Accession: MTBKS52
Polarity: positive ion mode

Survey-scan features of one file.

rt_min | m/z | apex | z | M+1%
1.82 | 111.027 | 1.2e1 | - | -
1.83 | 229.162 | 9.7e1 | - | -
1.83 | 217.125 | 1.3e1 | - | -
1.84 | 130.965 | 1.6e1 | - | -
1.84 | 416.013 | 1.6e1 | - | -
1.84 | 524.200 | 5.0e1 | - | -
1.84 | 169.028 | 1.6e1 | - | -
1.85 | 205.123 | 3.5e1 | - | -
1.85 | 378.000 | 7.3e0 | - | -
1.86 | 269.167 | 9.9e1 | - | -
1.86 | 166.064 | 8.0e1 | - | -
1.86 | 538.137 | 7.5e1 | - | -
1.86 | 119.052 | 6.3e1 | - | -
1.87 | 241.158 | 7.1e1 | - | -
1.88 | 189.960 | 4.1e1 | - | -
1.88 | 113.969 | 3.3e1 | - | -
1.88 | 130.968 | 1.8e1 | - | -
1.89 | 152.061 | 7.5e1 | - | -
1.89 | 221.088 | 2.5e1 | - | -
1.89 | 143.121 | 1.4e1 | - | -
1.89 | 421.047 | 8.1e0 | - | -
1.89 | 449.244 | 1.3e1 | - | -
1.90 | 170.049 | 9.3e1 | - | -
1.90 | 189.132 | 6.2e1 | - | -
1.90 | 162.064 | 5.1e0 | - | -
1.91 | 142.056 | 4.9e1 | - | -
1.91 | 158.965 | 3.8e1 | - | -
1.92 | 169.020 | 5.0e1 | - | -
1.92 | 116.080 | 1.7e1 | - | -
1.92 | 117.938 | 6.1e0 | - | -
1.94 | 141.027 | 1.1e1 | - | -
1.94 | 303.163 | 5.1e0 | - | -
1.96 | 121.068 | 2.5e1 | - | -
1.96 | 643.183 | 2.0e1 | - | -
1.96 | 130.055 | 1.7e1 | - | -
1.96 | 206.100 | 1.0e1 | - | -
1.96 | 166.087 | 8.1e0 | - | -
1.96 | 157.031 | 6.1e0 | - | -
1.97 | 478.217 | 4.1e0 | - | -
1.98 | 916.308 | 4.5e1 | - | -
1.99 | 229.153 | 7.4e1 | - | -
1.99 | 241.160 | 6.2e1 | - | -
1.99 | 101.051 | 7.1e0 | - | -
2.00 | 182.094 | 1.5e1 | - | -
2.00 | 114.076 | 1.4e1 | - | -
2.00 | 194.130 | 6.1e0 | - | -
2.00 | 101.025 | 1.1e1 | - | -
2.00 | 687.138 | 8.1e0 | - | -
2.01 | 781.326 | 4.5e1 | - | -
2.01 | 365.094 | 7.1e0 | - | -
2.02 | 116.072 | 5.8e1 | - | -
2.02 | 193.138 | 2.9e1 | - | -
2.02 | 252.110 | 1.3e1 | - | -
2.02 | 143.040 | 6.1e0 | - | -
2.03 | 133.109 | 9.2e1 | - | -
2.03 | 447.196 | 2.0e1 | - | -
2.03 | 153.068 | 1.6e1 | - | -
2.04 | 186.088 | 2.6e1 | - | -
2.05 | 143.958 | 8.4e0 | - | -
2.06 | 542.089 | 4.1e0 | - | -
2.07 | 102.101 | 6.1e0 | - | -
2.08 | 139.033 | 1.1e1 | - | -
2.08 | 117.940 | 4.7e0 | - | -
2.09 | 157.107 | 8.0e0 | - | -
2.09 | 157.034 | 6.1e0 | - | -
2.10 | 114.968 | 1.0e1 | - | -
2.11 | 112.953 | 8.0e0 | - | -
2.11 | 184.064 | 4.7e1 | - | -
2.11 | 811.246 | 6.2e0 | - | -
2.12 | 128.950 | 4.2e1 | - | -
2.13 | 159.963 | 6.1e0 | - | -
2.15 | 102.088 | 6.1e0 | - | -
2.16 | 132.101 | 2.8e1 | - | -
2.16 | 464.131 | 9.5e0 | - | -
2.16 | 129.101 | 9.1e0 | - | -
2.16 | 202.949 | 6.1e0 | - | -
2.16 | 143.038 | 2.0e1 | - | -
2.16 | 148.067 | 9.1e0 | - | -
2.16 | 246.141 | 8.1e0 | - | -
2.18 | 568.136 | 5.1e1 | - | -
2.18 | 130.970 | 3.7e1 | - | -
2.18 | 182.966 | 8.1e0 | - | -
2.18 | 381.121 | 6.1e0 | - | -
2.18 | 139.046 | 5.1e0 | - | -
2.20 | 141.962 | 4.4e1 | - | -
2.21 | 395.192 | 1.1e1 | - | -
2.21 | 120.088 | 8.1e0 | - | -
2.22 | 150.060 | 2.6e1 | - | -
2.22 | 126.964 | 4.1e0 | - | -
2.22 | 495.143 | 4.1e0 | - | -
2.24 | 151.099 | 3.5e1 | - | -
2.24 | 136.071 | 1.5e1 | - | -
2.25 | 203.144 | 1.1e2 | - | -
2.25 | 137.075 | 1.1e1 | - | -
2.25 | 345.219 | 1.1e1 | - | -
2.26 | 296.132 | 6.5e1 | - | -
2.26 | 114.975 | 1.3e1 | - | -
2.26 | 308.085 | 6.4e0 | - | -
2.27 | 209.051 | 3.4e1 | - | -
2.27 | 114.083 | 1.7e1 | - | -
